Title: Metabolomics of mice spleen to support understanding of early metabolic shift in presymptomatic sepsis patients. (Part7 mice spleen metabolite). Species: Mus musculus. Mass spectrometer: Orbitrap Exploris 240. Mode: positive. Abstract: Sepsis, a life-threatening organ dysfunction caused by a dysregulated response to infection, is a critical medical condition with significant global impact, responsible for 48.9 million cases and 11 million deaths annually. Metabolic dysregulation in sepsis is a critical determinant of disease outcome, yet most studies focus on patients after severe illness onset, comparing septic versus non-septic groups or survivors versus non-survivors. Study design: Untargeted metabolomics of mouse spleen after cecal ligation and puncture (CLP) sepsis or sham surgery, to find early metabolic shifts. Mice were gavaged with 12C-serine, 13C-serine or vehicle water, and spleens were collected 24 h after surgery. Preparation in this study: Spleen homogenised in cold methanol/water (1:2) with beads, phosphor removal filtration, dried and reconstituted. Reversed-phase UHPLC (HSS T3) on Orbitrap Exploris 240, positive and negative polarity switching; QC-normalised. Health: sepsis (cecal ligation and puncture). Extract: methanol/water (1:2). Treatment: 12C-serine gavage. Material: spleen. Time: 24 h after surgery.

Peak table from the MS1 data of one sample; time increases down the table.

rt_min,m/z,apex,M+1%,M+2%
6.11,604.075,3.5e5,-,-
6.11,500.295,3.2e5,54,-
6.12,359.265,2.2e6,17,-
6.12,261.144,1.2e6,-,-
6.12,524.806,9.9e5,66,-
6.12,892.517,9.5e5,-,-
6.12,375.214,6.8e5,-,-
6.12,743.765,6.4e5,83,-
6.12,316.127,6.1e5,-,-
6.12,743.932,6.0e5,71,-
6.12,545.623,5.9e5,81,-
6.12,892.918,5.0e5,-,-
6.12,498.741,4.7e5,-,-
6.12,276.180,3.7e5,-,-
6.12,664.408,3.7e5,-,-
6.12,487.324,3.5e5,-,-
6.13,223.108,2.6e6,-,-
6.13,699.405,2.1e6,97,-
6.13,310.140,1.3e6,-,-
6.13,525.057,1.0e6,40,-
6.13,666.383,1.0e6,90,-
6.13,892.718,8.5e5,-,-
6.13,225.121,8.4e5,-,-
6.13,892.317,7.5e5,-,-
6.13,664.658,6.1e5,46,-
6.13,902.517,5.9e5,-,-
6.13,69.070,5.3e5,-,-
6.13,664.909,5.2e5,-,-
6.13,285.124,4.9e5,-,-
6.13,313.186,4.2e5,-,-
6.13,639.057,4.1e5,73,-
6.13,387.296,4.0e5,-,-
6.14,276.134,2.0e6,12,-
6.14,132.102,1.2e6,-,-
6.14,283.176,9.8e5,-,-
6.14,414.236,7.8e5,-,-
6.14,419.242,6.6e5,-,-
6.14,515.330,6.1e5,-,-
6.14,902.316,4.8e5,-,-
6.14,357.213,4.6e5,-,-
6.14,463.746,4.6e5,-,-
6.14,464.248,4.3e5,-,-
6.14,902.715,4.1e5,-,-
6.14,902.918,3.7e5,-,-
6.14,551.804,3.7e5,57,-
6.14,432.750,3.4e5,-,-
6.14,171.113,3.3e5,-,-
6.14,359.229,2.8e5,-,-
6.15,374.169,2.6e6,-,-
6.15,581.838,2.5e6,67,-
6.15,159.065,2.3e6,8,-
6.15,284.101,1.8e6,-,-
6.15,579.275,1.7e6,-,-
6.15,523.230,1.4e6,-,-
6.15,492.282,1.3e6,23,-
6.15,490.306,1.1e6,-,-
6.15,227.079,9.6e5,-,-
6.15,159.092,8.8e5,-,-
6.15,640.839,8.0e5,66,-
6.15,413.240,7.7e5,-,-
6.15,247.129,7.5e5,-,-
6.15,614.867,7.1e5,-,-
6.15,613.298,6.9e5,-,-
6.15,701.722,5.2e5,-,-
6.15,314.181,5.1e5,-,-
6.15,490.266,4.8e5,-,-
6.15,305.022,4.2e5,-,-
6.15,297.154,3.9e5,-,-
6.15,401.239,3.6e5,-,-
6.15,433.302,3.0e5,-,-
6.15,586.262,3.0e5,-,-
6.15,708.072,2.8e5,-,-
6.16,510.261,2.1e6,58,-
6.16,714.451,2.0e6,-,-
6.16,295.165,1.8e6,21,-
6.16,253.152,1.5e6,-,-
6.16,461.333,1.4e6,-,-
6.16,441.228,9.9e5,-,-
6.16,331.198,8.2e5,-,-
6.16,373.245,8.1e5,-,-
6.16,130.086,7.7e5,-,-
6.16,72.081,7.0e5,-,-
6.16,483.315,5.7e5,-,-
6.16,916.929,5.1e5,-,-
6.16,459.318,4.7e5,-,-
6.16,307.708,4.6e5,-,-
6.16,580.573,4.6e5,-,-
6.16,474.743,3.9e5,-,-
6.16,917.131,3.8e5,-,-
6.16,764.110,3.6e5,-,-
6.16,185.165,3.0e5,-,-
6.18,566.568,2.7e6,-,-
6.18,566.317,2.2e6,74,-
6.18,324.155,1.4e6,-,-
6.18,455.240,1.1e6,-,-
6.18,773.762,1.0e6,106,-
6.18,290.171,8.6e5,-,-
6.18,580.823,8.2e5,-,-
6.18,570.072,7.5e5,-,-
6.18,368.229,7.4e5,-,-
6.18,312.153,7.1e5,-,-
6.18,421.285,7.1e5,-,-
6.18,916.729,6.7e5,-,-
6.18,567.069,6.4e5,-,-
6.18,393.248,6.2e5,-,-
6.18,528.245,5.6e5,-,-
6.18,507.267,5.5e5,66,-
6.18,759.427,5.2e5,120,-
6.18,671.352,5.2e5,-,-
6.18,356.248,4.9e5,-,-
6.18,336.179,4.4e5,-,-
6.18,456.743,4.2e5,73,-
6.18,717.073,4.2e5,-,-
6.18,916.529,4.0e5,-,-
6.18,764.276,3.9e5,-,-
6.18,134.081,3.6e5,-,-
6.18,415.711,3.5e5,-,-
6.18,201.123,3.3e5,-,-
6.18,704.976,2.8e5,-,-
6.19,144.066,1.8e6,-,-
6.19,426.235,1.8e6,37,-
6.19,648.025,1.2e6,93,-
6.19,392.714,1.0e6,51,-
6.19,414.214,1.0e6,35,-
6.19,358.198,9.8e5,-,-
6.19,174.058,9.4e5,-,-
6.19,117.055,9.1e5,-,-
6.19,214.051,8.7e5,-,-
6.19,468.269,8.5e5,-,-
6.19,498.242,8.1e5,-,-
6.19,150.058,6.6e5,-,-
6.19,104.053,6.4e5,-,-
6.19,906.495,4.6e5,152,-
6.19,451.216,4.2e5,-,-
6.19,326.207,3.4e5,-,-
6.19,680.124,3.3e5,-,-
6.19,209.138,3.3e5,-,-
6.20,649.346,2.4e6,109,-
6.20,289.116,2.4e6,-,-
6.20,259.105,2.0e6,-,-
6.20,446.232,1.9e6,46,-
6.20,473.240,1.0e6,-,-
6.20,185.128,7.7e5,-,-
6.20,282.142,5.7e5,-,-
6.20,191.118,5.5e5,-,-
6.20,444.318,3.0e5,-,-
6.21,401.203,1.7e6,-,-
6.21,316.127,1.6e6,-,-
6.21,243.134,1.6e6,-,-
6.21,261.144,1.2e6,-,-
6.21,296.158,1.1e6,-,-
6.21,973.515,1.1e6,95,-
6.21,431.706,8.8e5,43,-
6.21,168.099,8.2e5,-,-
6.21,402.234,7.8e5,-,-
6.21,572.312,6.3e5,-,-
6.21,249.123,6.0e5,-,-
6.21,450.234,5.6e5,-,-
6.21,260.160,4.8e5,-,-
6.21,147.115,4.5e5,-,-
6.21,430.302,4.3e5,-,-
6.21,528.802,3.1e5,-,-
6.22,265.122,2.4e6,-,-
6.22,501.972,1.9e6,77,-
6.22,599.390,1.8e6,32,-
6.22,379.877,1.3e6,58,-
6.22,534.290,8.8e5,91,-
6.22,800.931,7.8e5,97,-
6.22,749.383,7.0e5,-,-
6.22,752.455,6.4e5,89,-
6.22,300.700,6.3e5,-,-
6.22,472.324,5.7e5,-,-
6.22,318.166,4.4e5,-,-
6.22,135.102,3.6e5,-,-
6.22,580.305,3.3e5,-,-
6.22,704.821,2.8e5,-,-
6.23,572.813,1.0e6,43,-
6.23,308.197,9.8e5,-,-
6.23,304.187,8.8e5,-,-
6.23,326.169,5.4e5,-,-
6.23,389.240,4.6e5,-,-
6.23,398.239,4.4e5,-,-
6.23,639.369,4.2e5,-,-
6.23,343.216,3.8e5,-,-
6.23,701.383,3.8e5,-,-
6.23,215.139,3.7e5,-,-
6.24,763.082,1.4e6,123,-
6.24,507.724,1.3e6,51,-
6.24,553.572,1.0e6,95,-
6.24,792.404,8.7e5,42,-
6.24,866.698,6.4e5,-,-
6.24,572.562,6.3e5,-,-
6.24,867.099,5.6e5,-,-
6.24,866.897,5.0e5,-,-
6.24,523.692,4.9e5,49,-
6.24,278.197,4.7e5,-,-
6.24,338.171,4.4e5,-,-
6.24,867.299,4.2e5,-,-
6.24,722.159,3.5e5,-,-
6.25,261.127,2.0e6,-,-
